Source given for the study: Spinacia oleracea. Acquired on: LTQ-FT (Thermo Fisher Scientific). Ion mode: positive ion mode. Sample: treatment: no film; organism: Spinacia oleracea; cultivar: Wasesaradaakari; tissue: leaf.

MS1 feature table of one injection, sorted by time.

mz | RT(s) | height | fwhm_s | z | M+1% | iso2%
614.314 | 2763 | 1.1e4 | 11 | - | - | -
864.651 | 2763 | 1.1e4 | 50 | - | - | -
425.294 | 2763 | 9.5e3 | 18 | - | - | -
615.405 | 2763 | 9.4e3 | 37 | - | - | -
382.030 | 2763 | 8.2e3 | 78 | - | - | -
1165.337 | 2763 | 8.1e3 | 58 | - | - | -
614.303 | 2765 | 1.8e4 | 26 | - | - | -
775.510 | 2765 | 1.6e4 | 60 | - | - | -
552.883 | 2765 | 1.0e4 | 20 | - | - | -
460.735 | 2765 | 8.0e3 | 17 | - | - | -
394.916 | 2765 | 7.9e3 | 24 | - | - | -
502.621 | 2765 | 7.7e3 | 13 | - | - | -
939.597 | 2767 | 3.1e4 | 60 | - | - | -
614.284 | 2767 | 2.2e4 | 39 | - | - | -
552.857 | 2767 | 2.0e4 | 51 | - | - | -
968.635 | 2767 | 1.2e4 | 45 | 1 | 68 | -
496.341 | 2767 | 7.3e3 | 7 | - | - | -
691.067 | 2769 | 2.3e4 | 53 | - | - | -
236.184 | 2769 | 2.1e4 | 19 | - | - | -
789.789 | 2769 | 1.8e4 | 53 | - | - | -
834.574 | 2769 | 8.5e3 | 15 | - | - | -
778.547 | 2769 | 8.0e3 | 54 | - | - | -
1279.212 | 2771 | 2.8e4 | 79 | - | - | -
838.635 | 2771 | 1.7e4 | 71 | 1 | 54 | -
502.601 | 2771 | 1.5e4 | 41 | - | - | -
921.419 | 2771 | 1.5e4 | 20 | - | - | -
394.905 | 2771 | 1.5e4 | 29 | - | - | -
1382.090 | 2771 | 1.4e4 | 24 | - | - | -
368.576 | 2771 | 9.9e3 | 16 | - | - | -
389.113 | 2771 | 7.5e3 | 11 | - | - | -
852.809 | 2773 | 1.2e4 | 66 | 3 | 144 | -
460.724 | 2773 | 1.2e4 | 22 | - | - | -
853.810 | 2773 | 1.1e4 | 9 | - | - | -
551.426 | 2773 | 1.1e4 | 64 | - | - | -
744.612 | 2773 | 1.0e4 | 183 | 1 | 38 | -
1165.672 | 2773 | 9.9e3 | 24 | - | - | -
1262.702 | 2773 | 9.6e3 | 43 | - | - | -
309.998 | 2774 | 2.4e4 | 37 | 1 | 17 | 46
757.527 | 2774 | 2.1e4 | 26 | 1 | 60 | 21
1007.646 | 2774 | 1.3e4 | 68 | - | - | -
790.626 | 2774 | 1.3e4 | 41 | - | - | -
368.578 | 2774 | 1.0e4 | 19 | - | - | -
376.033 | 2774 | 7.3e3 | 54 | - | - | -
1279.713 | 2776 | 2.5e4 | 87 | 1 | 30 | -
959.574 | 2776 | 2.4e4 | 75 | - | - | -
502.610 | 2776 | 1.5e4 | 29 | - | - | -
1134.750 | 2776 | 1.5e4 | 112 | - | - | -
339.346 | 2776 | 7.6e3 | 26 | - | - | -
378.030 | 2776 | 7.2e3 | 9 | - | - | -
614.293 | 2778 | 2.3e4 | 22 | - | - | -
552.865 | 2778 | 1.8e4 | 28 | - | - | -
425.284 | 2778 | 1.4e4 | 47 | - | - | -
773.591 | 2778 | 1.1e4 | 50 | - | - | -
368.581 | 2778 | 1.0e4 | 13 | - | - | -
596.477 | 2778 | 9.4e3 | 58 | - | - | -
776.514 | 2778 | 7.2e3 | 52 | - | - | -
1121.736 | 2778 | 7.2e3 | 50 | - | - | -
1278.710 | 2780 | 1.9e4 | 85 | - | - | -
1105.684 | 2782 | 1.4e4 | 36 | - | - | -
954.575 | 2782 | 9.2e3 | 79 | - | - | -
1313.628 | 2782 | 7.8e3 | 21 | - | - | -
1008.649 | 2784 | 9.2e3 | 70 | - | - | -
338.342 | 2786 | 3.1e4 | 59 | - | - | -
236.184 | 2789 | 2.0e4 | 10 | - | - | -
1146.758 | 2789 | 8.1e3 | 56 | - | - | -
308.001 | 2791 | 2.6e4 | 40 | - | - | -
322.275 | 2793 | 2.9e4 | 12 | 1 | 22 | -
614.269 | 2795 | 1.6e4 | 12 | - | - | -
789.766 | 2795 | 1.3e4 | 16 | - | - | -
502.585 | 2795 | 9.8e3 | 12 | - | - | -
394.889 | 2795 | 9.6e3 | 10 | - | - | -
425.266 | 2795 | 9.3e3 | 21 | - | - | -
552.873 | 2797 | 1.0e4 | 8 | - | - | -
502.612 | 2797 | 8.6e3 | 17 | - | - | -
552.846 | 2801 | 1.5e4 | 21 | - | - | -
921.392 | 2801 | 1.1e4 | 19 | - | - | -
916.610 | 2801 | 1.0e4 | 23 | - | - | -
236.184 | 2803 | 2.1e4 | 25 | - | - | -
460.709 | 2803 | 1.0e4 | 23 | - | - | -
789.797 | 2811 | 1.2e4 | 12 | - | - | -
599.411 | 2811 | 1.0e4 | 45 | - | - | -
425.283 | 2811 | 8.9e3 | 10 | - | - | -
350.117 | 2815 | 2.0e4 | 50 | - | - | -
660.425 | 2815 | 9.8e3 | 15 | - | - | -
789.771 | 2816 | 1.2e4 | 8 | - | - | -
691.054 | 2818 | 1.6e4 | 17 | - | - | -
921.395 | 2818 | 9.2e3 | 10 | - | - | -
614.288 | 2820 | 1.6e4 | 25 | - | - | -
915.606 | 2824 | 2.3e4 | 67 | 1 | 55 | -
236.184 | 2824 | 1.9e4 | 19 | - | - | -
617.421 | 2824 | 1.8e4 | 50 | 1 | 48 | -
541.275 | 2824 | 7.4e3 | 6 | - | - | -
812.419 | 2826 | 8.3e3 | 23 | - | - | -
614.275 | 2828 | 1.1e4 | 10 | - | - | -
1267.717 | 2828 | 8.4e3 | 44 | - | - | -
754.557 | 2830 | 1.8e4 | 71 | - | - | -
381.036 | 2830 | 1.1e4 | 73 | - | - | -
635.432 | 2832 | 1.7e4 | 21 | 1 | 32 | -
896.773 | 2834 | 7.5e3 | 14 | - | - | -
583.416 | 2836 | 1.2e4 | 18 | 1 | 50 | -
